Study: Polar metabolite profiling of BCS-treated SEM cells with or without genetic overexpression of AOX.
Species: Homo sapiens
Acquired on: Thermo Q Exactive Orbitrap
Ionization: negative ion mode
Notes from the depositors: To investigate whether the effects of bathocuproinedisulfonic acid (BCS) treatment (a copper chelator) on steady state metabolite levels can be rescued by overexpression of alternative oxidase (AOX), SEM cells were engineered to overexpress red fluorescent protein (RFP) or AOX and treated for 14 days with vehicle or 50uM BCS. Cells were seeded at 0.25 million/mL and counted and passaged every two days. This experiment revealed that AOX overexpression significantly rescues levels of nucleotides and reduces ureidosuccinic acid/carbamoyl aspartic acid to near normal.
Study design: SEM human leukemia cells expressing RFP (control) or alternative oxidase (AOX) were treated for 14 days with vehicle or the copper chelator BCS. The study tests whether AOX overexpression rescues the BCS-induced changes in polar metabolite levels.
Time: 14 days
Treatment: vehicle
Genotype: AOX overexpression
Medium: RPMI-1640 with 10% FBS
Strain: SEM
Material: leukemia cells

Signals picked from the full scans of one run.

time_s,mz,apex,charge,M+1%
390,213.186,1.2e5,-,-
390,721.001,1.0e5,-,-
390,170.009,1.0e5,-,-
390,127.076,9.7e4,-,-
390,275.134,9.2e4,-,-
390,750.980,9.1e4,-,-
390,80.891,8.1e4,-,-
390,363.179,7.9e4,-,-
391,260.992,1.1e6,1,10
391,276.987,5.0e5,1,21
391,398.960,3.9e5,-,-
391,261.980,2.8e5,-,-
391,395.174,2.6e5,-,-
391,274.058,8.3e4,-,-
392,229.987,8.2e5,1,17
392,350.977,7.2e5,1,18
392,273.976,3.6e5,-,-
392,275.980,3.4e5,-,-
392,303.975,3.4e5,-,-
392,220.179,2.6e5,-,-
392,157.087,2.0e5,-,-
392,232.974,9.6e4,-,-
392,250.145,7.8e4,-,-
392,227.005,6.4e4,-,-
393,395.169,2.3e5,-,-
393,375.039,1.8e5,-,-
393,233.982,1.1e5,-,-
393,427.942,8.0e4,-,-
393,428.935,6.8e4,-,-
393,236.005,3.1e5,-,-
393,108.004,2.2e5,-,-
393,116.983,1.1e5,-,-
393,255.019,9.6e4,-,-
393,173.082,9.0e4,-,-
393,407.062,8.9e4,-,-
393,131.071,8.5e4,-,-
393,385.978,8.5e4,-,-
393,288.041,5.9e4,-,-
395,87.009,7.8e5,-,-
395,115.040,3.2e5,-,-
395,153.989,7.8e4,-,-
395,440.970,6.8e4,-,-
396,384.975,3.2e5,-,-
396,334.975,8.1e4,-,-
396,553.003,1.0e6,1,23
396,254.015,9.8e5,-,-
396,425.988,3.1e5,-,-
396,334.996,1.4e5,-,-
396,561.988,1.2e5,-,-
396,80.891,8.3e4,-,-
396,129.030,8.2e4,-,-
396,363.173,7.6e4,-,-
396,288.034,7.5e4,-,-
396,216.030,7.0e4,-,-
396,339.008,7.0e4,-,-
397,335.059,8.2e4,-,-
398,335.038,1.2e5,-,-
398,152.035,7.5e4,-,-
398,118.030,7.2e4,-,-
398,122.033,6.8e4,-,-
398,362.807,6.5e4,-,-
399,229.986,1.2e6,-,-
399,112.988,1.0e6,-,-
399,350.975,6.8e5,-,-
399,792.941,3.7e5,-,-
399,303.975,1.9e5,-,-
399,275.980,1.7e5,-,-
399,330.047,1.7e5,-,-
399,273.976,1.7e5,-,-
399,394.758,1.4e5,-,-
399,154.985,1.2e5,-,-
399,172.142,8.6e4,-,-
399,764.954,6.5e4,-,-
400,394.923,2.1e5,-,-
400,332.063,9.1e4,-,-
401,87.009,6.8e5,-,-
401,110.025,1.8e5,-,-
401,151.994,1.1e5,-,-
401,141.092,8.3e4,-,-
402,143.108,9.4e5,-,-
402,802.932,7.9e4,-,-
402,322.980,7.1e4,-,-
404,721.002,1.0e5,-,-
404,400.948,6.7e4,-,-
405,121.029,8.6e5,-,-
405,146.025,1.1e5,-,-
405,134.046,8.3e4,-,-
405,153.990,7.5e4,-,-
405,183.103,6.1e4,-,-
406,335.050,7.0e4,-,-
407,205.035,6.7e4,-,-
408,159.015,6.5e4,-,-
410,150.042,9.2e4,-,-
410,255.019,7.8e4,-,-
410,200.174,6.2e4,-,-
410,535.029,6.0e4,-,-
411,121.029,9.2e5,-,-
411,122.025,2.3e5,-,-
411,245.039,6.0e4,-,-
411,137.104,6.0e4,-,-
